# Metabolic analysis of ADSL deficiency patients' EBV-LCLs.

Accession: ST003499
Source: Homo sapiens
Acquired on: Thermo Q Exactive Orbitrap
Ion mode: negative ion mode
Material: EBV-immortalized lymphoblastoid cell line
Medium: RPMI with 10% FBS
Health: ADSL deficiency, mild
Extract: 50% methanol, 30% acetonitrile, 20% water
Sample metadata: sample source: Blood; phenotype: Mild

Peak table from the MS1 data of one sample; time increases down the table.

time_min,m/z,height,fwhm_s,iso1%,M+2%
0.23,84.009,7.3e5,13,-,-
0.23,102.056,4.7e5,25,-,-
0.23,115.040,4.2e5,14,-,-
0.23,80.012,3.8e5,14,-,-
0.23,86.000,1.8e5,33,-,-
0.23,154.943,5.5e4,37,-,-
0.25,89.025,5.3e5,10,-,-
0.27,125.900,8.2e4,17,-,-
0.31,80.965,2.7e5,22,-,-
0.35,96.970,3.1e5,20,-,-
0.35,76.970,2.0e5,22,-,-
0.35,222.765,7.5e4,65,-,-
0.40,146.966,4.4e5,16,-,-
0.42,219.186,1.2e5,37,-,-
0.42,219.144,7.2e4,27,-,-
0.44,125.900,1.0e5,8,-,-
0.44,116.934,5.2e4,69,-,-
0.52,142.051,9.2e4,25,-,-
0.52,196.867,6.0e4,66,-,-
0.54,123.902,2.8e5,33,-,-
0.57,73.030,4.5e5,27,-,-
0.57,95.980,3.0e5,14,-,-
0.57,219.207,5.7e4,39,-,-
0.59,103.999,5.7e5,43,-,-
0.59,76.970,2.0e5,28,-,-
0.61,80.917,2.1e5,8,-,-
0.61,125.900,1.0e5,15,-,-
0.63,84.009,7.2e5,16,-,-
0.65,80.965,2.7e5,22,-,-
0.67,115.040,4.1e5,19,-,-
0.69,129.092,5.9e5,9,-,-
0.73,167.852,1.5e5,74,-,-
0.73,219.186,1.1e5,34,-,-
0.80,102.056,4.5e5,16,8,-
0.80,85.030,4.0e5,32,-,-
0.80,132.929,4.8e4,60,-,-
0.82,80.917,2.2e5,10,-,-
0.82,125.900,1.3e5,13,-,-
0.82,171.848,7.8e4,70,-,-
0.92,85.030,3.6e5,6,-,-
0.97,89.025,5.2e5,6,5,-
0.97,156.943,9.6e4,63,-,-
0.99,102.056,4.6e5,8,-,-
0.99,219.187,1.2e5,20,-,-
1.05,94.993,4.9e4,17,-,-
1.07,142.051,8.7e4,20,-,-
1.09,612.797,5.1e4,18,-,-
1.14,80.917,2.3e5,22,-,-
1.18,194.869,8.0e4,66,-,-
1.18,215.056,6.3e4,13,-,-
1.18,269.103,6.3e4,10,-,-
1.18,212.835,5.5e4,25,-,-
1.18,211.061,4.8e4,6,-,-
1.20,330.172,8.2e4,9,-,-
1.20,223.109,5.6e4,16,-,-
1.22,840.577,2.7e5,9,44,-
1.22,808.514,1.2e5,9,-,-
1.22,771.520,1.0e5,7,-,-
1.22,800.548,9.7e4,9,-,-
1.22,801.569,6.7e4,6,-,-
1.22,386.183,6.0e4,10,-,-
1.24,838.561,6.5e5,9,38,-
1.24,812.546,6.2e5,9,51,-
1.24,773.535,6.1e5,10,-,-
1.24,863.566,5.7e5,10,43,15
1.24,814.562,4.9e5,9,51,-
1.24,810.531,4.0e5,9,43,-
1.24,125.900,2.9e5,7,-,-
1.24,666.061,2.8e5,7,65,-
1.24,833.521,2.7e5,10,-,-
1.24,758.499,2.1e5,11,56,-
1.24,489.278,2.1e5,10,-,-
1.24,421.228,2.1e5,10,-,-
1.24,465.304,2.0e5,7,-,-
1.24,273.127,2.0e5,5,-,-
1.24,745.505,1.7e5,11,-,-
1.24,842.592,1.4e5,9,62,-
1.24,719.489,1.1e5,11,-,-
1.24,832.514,1.0e5,9,-,-
1.24,799.550,9.8e4,7,-,-
1.24,173.082,9.1e4,14,-,-
1.24,797.535,8.7e4,5,-,-
1.24,807.504,6.8e4,5,-,-
1.26,859.536,3.6e5,10,56,-
1.26,441.253,2.1e5,12,-,-
1.26,857.520,1.9e5,9,74,-
1.26,732.483,1.7e5,11,-,-
1.26,393.769,1.6e5,9,64,-
1.26,535.284,1.5e5,6,-,-
1.26,333.208,1.4e5,15,-,-
1.26,699.498,1.2e5,27,-,-
1.26,647.466,1.2e5,16,-,-
1.26,619.435,8.4e4,14,-,-
1.26,365.343,7.9e4,7,-,-
1.26,557.337,7.5e4,9,-,-
1.26,871.535,4.8e4,6,-,-
1.28,750.544,5.9e5,19,48,-
1.28,321.211,5.8e5,10,20,-
1.28,774.544,5.3e5,15,77,-
1.28,764.519,4.9e5,16,54,-
